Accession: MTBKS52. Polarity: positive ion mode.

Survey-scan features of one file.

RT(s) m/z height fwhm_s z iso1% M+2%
3 159.963 1.1e1 4 - - -
5 128.953 4.1e1 4 - - -
5 154.965 9.1e0 5 - - -
7 112.958 1.1e1 7 - - -
8 135.944 1.4e1 3 - - -
8 139.961 1.1e1 4 - - -
8 157.997 9.1e0 3 - - -
8 111.974 9.1e0 4 - - -
9 128.949 3.7e1 3 - - -
9 143.953 1.8e1 14 - - -
9 186.957 3.3e1 7 - - -
10 145.932 1.9e1 4 - - -
10 142.960 1.2e1 6 - - -
11 117.935 2.5e1 4 - - -
12 112.955 1.3e1 3 - - -
15 112.953 1.6e1 4 - - -
18 135.945 9.1e0 10 - - -
20 128.950 4.2e1 29 - - -
21 117.934 2.4e1 10 - - -
24 139.966 1.0e1 5 - - -
31 142.966 9.1e0 6 - - -
31 143.959 2.2e1 6 - - -
31 258.880 1.0e1 11 - - -
32 158.003 1.0e1 3 - - -
33 297.076 9.1e0 5 - - -
34 159.963 1.0e1 5 - - -
34 149.948 1.0e1 5 - - -
35 118.941 1.1e1 5 - - -
36 113.962 4.6e1 20 - - -
36 145.926 2.4e1 4 - - -
38 143.956 2.2e1 5 - - -
39 117.932 2.1e1 6 - - -
40 186.953 2.9e1 6 - - -
41 146.165 3.9e1 6 - - -
42 105.002 2.1e1 5 - - -
42 613.872 6.7e1 4 - - -
42 555.857 6.2e1 4 - - -
42 612.884 5.5e1 4 - - -
42 327.890 3.6e1 5 - - -
42 149.950 3.0e1 4 - - -
42 117.945 2.8e1 3 - - -
42 130.018 2.7e1 4 - - -
42 153.029 1.7e1 3 - - -
42 107.959 1.1e1 4 - - -
42 400.809 1.0e1 3 - - -
43 701.780 6.6e1 3 - - -
43 296.938 6.4e1 3 - - -
43 674.813 6.2e1 4 - - -
43 412.911 6.1e1 3 - - -
43 557.843 5.1e1 4 - - -
43 614.863 4.9e1 4 - - -
43 451.893 4.7e1 3 - - -
43 496.899 4.4e1 3 - - -
43 645.830 4.3e1 4 - - -
43 445.831 4.3e1 3 - - -
43 446.824 3.0e1 4 - - -
43 387.886 3.0e1 4 - - -
43 868.827 2.8e1 3 - - -
43 110.314 2.5e1 2 - - -
43 123.040 2.0e1 4 - - -
43 752.848 2.0e1 4 - - -
43 151.949 2.0e1 4 - - -
43 872.803 1.9e1 3 - - -
43 771.791 1.3e1 2 - - -
43 700.778 6.5e1 4 - - -
43 450.892 4.9e1 3 - - -
43 556.857 4.8e1 3 - - -
43 703.778 4.4e1 3 - - -
43 132.998 3.2e1 4 - - -
43 368.872 2.8e1 3 - - -
43 683.826 2.7e1 3 - - -
43 156.014 1.7e1 3 - - -
44 270.945 7.1e1 2 - - -
44 441.870 6.9e1 3 - - -
44 100.023 4.2e1 4 - - -
44 497.909 3.9e1 4 - - -
44 265.927 3.1e1 4 - - -
44 115.988 2.9e1 4 - - -
44 116.985 2.5e1 4 - - -
44 369.875 1.8e1 4 - - -
44 452.898 3.7e1 4 - - -
44 367.872 2.8e1 3 - - -
47 210.880 5.1e1 3 - - -
50 342.796 5.8e1 2 - - -
50 348.779 6.7e1 3 - - -
50 134.043 5.6e1 3 - - -
50 448.750 4.9e1 2 - - -
51 312.826 3.7e1 4 - - -
52 203.046 3.2e1 4 - - -
52 285.007 2.1e1 4 - - -
52 277.026 2.0e1 3 - - -
53 166.915 4.4e1 3 - - -
54 159.047 3.9e1 3 - - -
56 514.107 3.8e1 4 - - -
56 106.044 2.5e1 3 - - -
56 576.086 6.5e1 3 - - -
56 541.127 4.4e1 3 - - -
56 152.055 3.3e1 3 - - -
57 161.089 7.3e1 3 - - -
57 645.155 4.9e1 4 - - -
57 448.158 4.7e1 2 - - -
57 631.143 4.2e1 3 - - -
57 381.537 3.5e1 3 - - -
57 740.138 3.3e1 4 - - -
57 744.071 3.2e1 4 - - -
57 1391.396 3.0e1 2 - - -
57 120.067 2.2e1 5 - - -
57 396.031 6.7e1 5 - - -
57 805.170 3.6e1 5 - - -
58 799.126 7.2e1 6 - - -
58 247.040 6.7e1 7 - - -
58 1139.211 5.3e1 3 - - -
58 482.024 3.3e1 4 - - -
58 509.023 3.2e1 6 - - -
58 451.046 2.1e1 5 - - -
59 553.057 4.7e1 2 - - -
59 591.020 2.0e1 4 - - -
60 174.893 2.8e1 9 - - -
60 861.120 2.5e1 3 - - -
60 278.025 1.8e1 4 - - -
61 229.154 1.9e1 4 - - -
61 115.033 1.5e1 5 - - -
62 397.036 2.0e1 3 - - -
62 275.989 3.8e1 5 - - -
62 145.046 2.2e1 4 - - -
62 212.847 1.6e1 5 - - -
62 837.105 1.5e1 3 - - -
63 487.039 1.4e1 3 - - -
63 264.021 2.8e1 6 - - -
64 797.121 1.2e1 3 - - -
64 494.005 1.3e1 5 - - -
65 113.966 1.2e1 4 - - -
65 101.022 9.1e0 6 - - -
65 247.036 3.6e1 3 - - -
66 210.934 1.8e1 3 - - -
66 305.126 1.1e1 4 - - -
66 157.013 2.5e1 3 - - -
66 134.042 2.1e1 6 - - -
66 322.083 1.0e1 5 - - -
67 102.049 9.1e0 3 - - -
67 544.118 1.4e1 5 - - -
67 229.150 9.1e0 5 - - -
68 543.122 6.0e1 5 - - -
68 396.032 2.7e1 10 - - -
68 143.036 2.4e1 4 - - -
68 322.966 1.7e1 4 - - -
70 169.012 5.2e1 7 - - -
70 127.037 1.7e1 12 - - -
70 259.964 1.4e1 7 - - -
71 264.015 1.6e1 5 - - -
71 276.120 2.9e1 4 - - -
72 276.114 4.6e1 4 - - -
72 362.992 3.2e1 6 - - -
72 138.057 1.9e1 5 - - -
72 147.073 1.7e1 6 - - -
72 125.020 1.1e1 5 - - -
72 202.948 1.0e1 4 - - -
73 259.948 1.8e1 4 - - -
73 114.967 9.1e0 3 - - -
74 141.956 3.2e1 8 - - -
75 145.047 9.1e0 9 - - -
75 382.083 3.8e1 6 - - -
75 275.985 2.4e1 7 - - -
76 148.061 2.7e1 3 - - -
77 152.057 4.3e1 3 - - -
77 265.025 1.1e1 3 - - -
77 460.196 2.0e1 4 - - -
77 145.962 1.7e1 3 - - -
77 169.987 1.1e1 4 - - -
78 136.061 4.7e1 4 - - -
78 115.038 2.6e1 16 - - -
79 217.124 4.1e1 3 - - -
79 138.053 1.3e1 3 - - -
79 439.023 9.4e0 3 - - -
80 148.057 2.2e1 7 - - -
81 113.961 2.5e1 9 - - -
81 128.949 2.5e1 16 - - -
82 141.958 3.8e1 8 - - -
82 383.082 1.1e1 3 - - -
82 189.035 2.5e1 6 - - -
82 134.038 1.3e1 3 - - -
82 247.030 1.3e1 5 - - -
84 613.153 1.3e1 7 - - -
85 175.024 2.1e1 3 - - -
85 453.970 1.8e1 4 - - -
85 435.951 1.4e1 5 - - -
85 147.031 1.1e1 2 - - -
86 261.049 1.4e1 3 - - -
86 148.055 1.3e1 4 - - -
86 440.008 1.2e1 5 - - -
87 308.084 4.2e1 3 - - -
87 104.048 2.1e1 3 - - -
88 113.020 5.4e1 5 - - -
88 348.068 3.4e1 4 - - -
88 123.003 1.0e1 4 - - -
89 143.034 4.7e1 8 - - -
89 157.010 4.4e1 10 - - -
89 141.016 3.6e1 6 - - -
89 261.054 1.6e1 8 - - -
89 223.061 1.1e1 4 - - -
89 125.021 5.0e1 6 1 8 -
89 405.974 4.6e1 4 - - -
89 450.978 4.5e1 7 - - -
89 445.969 9.1e0 5 - - -
90 449.973 7.0e1 3 - - -
90 307.079 4.3e1 6 - - -
90 143.030 3.7e1 6 - - -
90 148.058 2.0e1 5 - - -
90 544.062 1.0e1 3 - - -
90 222.060 5.2e1 5 - - -
90 247.125 2.2e1 4 - - -
90 443.956 1.6e1 5 - - -
91 442.965 2.0e1 4 - - -
91 116.069 1.2e1 6 - - -
91 440.973 4.9e1 4 - - -
91 307.075 4.1e1 14 - - -
92 111.008 5.6e1 7 - - -
92 175.021 3.4e1 6 - - -
92 248.025 3.1e1 5 - - -
93 215.011 3.8e1 2 - - -
93 335.945 3.3e1 4 - - -
93 263.950 3.0e1 5 - - -
93 130.019 1.3e1 4 - - -
94 451.981 1.9e1 4 - - -
95 202.945 1.2e1 5 - - -
95 229.151 3.7e1 5 - - -
97 337.585 3.1e1 7 - - -
97 338.086 2.3e1 5 - - -
98 228.960 2.2e1 7 - - -
98 130.966 2.8e1 8 - - -
100 121.062 1.0e1 2 - - -
101 307.081 2.1e1 5 - - -
101 308.074 9.1e0 3 - - -
104 141.957 5.0e1 26 - - -
104 145.930 1.2e1 4 - - -
105 307.075 2.8e1 5 - - -
105 130.961 2.0e1 3 - - -
106 170.079 2.7e1 5 - - -
106 160.103 1.0e1 4 - - -
107 166.057 5.8e1 4 - - -
108 313.573 3.2e1 3 - - -
108 697.081 2.4e1 5 - - -
108 143.956 1.0e1 3 - - -
108 385.081 7.0e1 3 - - -
108 386.095 1.4e1 3 - - -
108 284.563 1.2e1 3 - - -
109 148.055 1.4e1 8 - - -
109 169.008 1.9e1 3 - - -
109 115.040 1.3e1 4 - - -
109 337.085 1.1e1 7 - - -
109 816.281 9.6e0 3 - - -
110 277.042 2.4e1 8 - - -
110 113.032 4.8e1 4 - - -
111 229.153 6.3e1 7 - - -
111 128.950 3.4e1 9 - - -
112 538.120 6.2e1 5 1 30 -
112 119.049 3.6e1 4 - - -
112 308.573 2.6e1 4 - - -
112 467.081 9.1e0 5 - - -
113 147.042 7.1e1 4 - - -
113 298.562 5.4e1 4 - - -
113 407.990 5.2e1 3 - - -
113 409.073 5.1e1 3 - - -
113 113.964 4.5e1 21 - - -
113 269.153 4.4e1 4 - - -
114 259.034 1.1e1 4 - - -
114 322.085 3.7e1 4 - - -
114 275.005 1.2e1 4 - - -
116 169.011 3.3e1 4 - - -
116 130.967 2.7e1 14 - - -
116 128.949 3.1e1 8 - - -
116 116.072 9.9e0 3 - - -
118 462.249 2.7e1 3 - - -
120 219.131 4.7e1 3 - - -
120 307.080 3.5e1 4 - - -
120 702.131 2.9e1 4 - - -
120 114.966 1.4e1 5 - - -
120 649.210 4.2e1 4 - - -
120 229.149 4.0e1 7 - - -
120 325.105 1.2e1 2 - - -
121 186.956 3.3e1 4 - - -
122 780.307 3.9e1 3 - - -
122 116.069 3.6e1 3 - - -
123 133.104 6.3e1 3 - - -
125 145.928 1.0e1 3 - - -
125 116.072 1.7e1 3 - - -
125 143.959 9.1e0 3 - - -
126 221.087 1.6e1 2 - - -
126 166.086 1.0e1 4 - - -
127 241.152 1.9e1 6 - - -
127 114.971 1.1e1 8 - - -
129 130.966 3.5e1 8 - - -
129 422.106 1.6e1 4 - - -
130 120.077 9.4e0 6 - - -
131 261.146 5.3e1 3 - - -
131 113.965 5.1e1 9 - - -
132 568.133 2.0e1 4 - - -
133 130.963 3.5e1 4 - - -
133 114.966 1.6e1 5 - - -
134 150.050 1.7e1 3 - - -
134 139.025 1.0e1 4 - - -
135 111.019 1.6e1 9 - - -
135 291.066 1.1e1 3 - - -
136 358.212 2.2e1 3 - - -
136 151.096 1.3e1 4 - - -
137 166.080 1.5e1 4 - - -
137 158.001 1.4e1 7 - - -
138 347.186 1.4e1 6 - - -
139 388.214 2.8e1 3 - - -
140 115.962 1.0e1 6 - - -
141 286.142 1.8e1 5 - - -
142 145.932 1.5e1 3 - - -
142 112.951 1.2e1 4 - - -
142 139.031 1.9e1 4 - - -
142 111.018 1.5e1 3 - - -
143 166.080 1.2e1 6 - - -
145 179.047 2.0e1 3 - - -
145 305.122 4.2e1 3 - - -
145 186.960 2.9e1 4 - - -
145 111.022 1.5e1 5 - - -
145 263.095 1.4e1 4 - - -
147 169.044 2.6e1 3 - - -
148 247.127 5.9e1 3 - - -
148 128.952 4.5e1 10 - - -
148 215.140 1.3e1 3 - - -
148 130.965 4.7e1 45 - - -
150 116.068 9.3e0 7 - - -
151 279.099 1.3e1 3 - - -
152 100.508 1.1e1 6 - - -
152 180.081 9.1e0 4 - - -
153 149.059 3.3e1 3 - - -
153 131.048 6.2e1 3 - - -
153 107.048 2.0e1 3 - - -
154 149.954 1.0e1 8 - - -
154 745.362 3.4e1 4 - - -
154 186.956 2.5e1 10 - - -
155 195.116 1.2e1 4 - - -
155 137.058 2.3e1 3 - - -
155 110.016 9.1e0 4 - - -
156 434.165 4.3e1 4 - - -
156 338.100 2.4e1 4 - - -
157 368.094 6.2e1 3 - - -
157 369.092 1.9e1 4 - - -
157 157.998 1.3e1 15 - - -
159 370.001 4.7e1 2 - - -
159 203.135 5.7e1 2 - - -
160 217.101 3.7e1 4 - - -
160 171.064 1.4e1 2 - - -
160 141.958 3.5e1 13 - - -
160 186.955 2.6e1 4 - - -
161 282.142 1.5e1 4 - - -
162 111.014 1.8e1 5 - - -
163 422.160 3.7e1 5 - - -
163 405.139 1.8e1 4 - - -
164 169.971 1.1e1 5 - - -
165 111.020 1.9e1 7 - - -
165 158.081 1.4e1 3 - - -
167 141.957 4.6e1 18 - - -
167 516.219 2.1e1 4 - - -
168 114.968 1.7e1 4 - - -
170 219.049 4.8e1 4 - - -
170 111.017 1.8e1 11 - - -
173 145.924 1.0e1 5 - - -
173 157.082 1.3e1 5 - - -
175 288.186 1.1e1 5 - - -
177 135.103 2.4e1 4 - - -
177 110.016 1.1e1 10 - - -
178 157.088 1.2e1 4 - - -
179 100.505 1.0e1 5 - - -
179 115.965 1.2e1 4 - - -
180 186.954 2.7e1 7 - - -
181 158.003 1.8e1 4 - - -
182 146.057 1.1e1 3 - - -
182 128.950 4.2e1 38 - - -
184 206.039 1.6e1 3 - - -
185 112.955 1.1e1 3 - - -
185 253.114 3.3e1 4 - - -
185 157.080 1.6e1 3 - - -
185 111.982 1.4e1 4 - - -
187 115.965 1.4e1 8 - - -
187 229.155 4.1e1 6 - - -
187 516.217 1.4e1 4 - - -
189 130.968 4.6e1 3 - - -
190 141.956 3.5e1 4 - - -
190 100.506 1.2e1 11 - - -
192 321.152 1.3e1 3 - - -
192 141.959 4.2e1 20 - - -
193 353.086 4.7e1 3 - - -
193 830.099 2.3e1 3 - - -
193 165.055 2.0e1 4 - - -
193 442.012 1.7e1 3 - - -
193 127.039 1.3e1 3 - - -
193 112.957 1.2e1 5 - - -
193 113.059 1.1e1 3 - - -
194 406.131 6.7e1 4 - - -
194 249.072 5.6e1 3 - - -
194 207.063 4.0e1 3 - - -
194 140.045 2.7e1 2 - - -
194 443.041 2.4e1 4 - - -
194 484.035 2.3e1 3 - - -
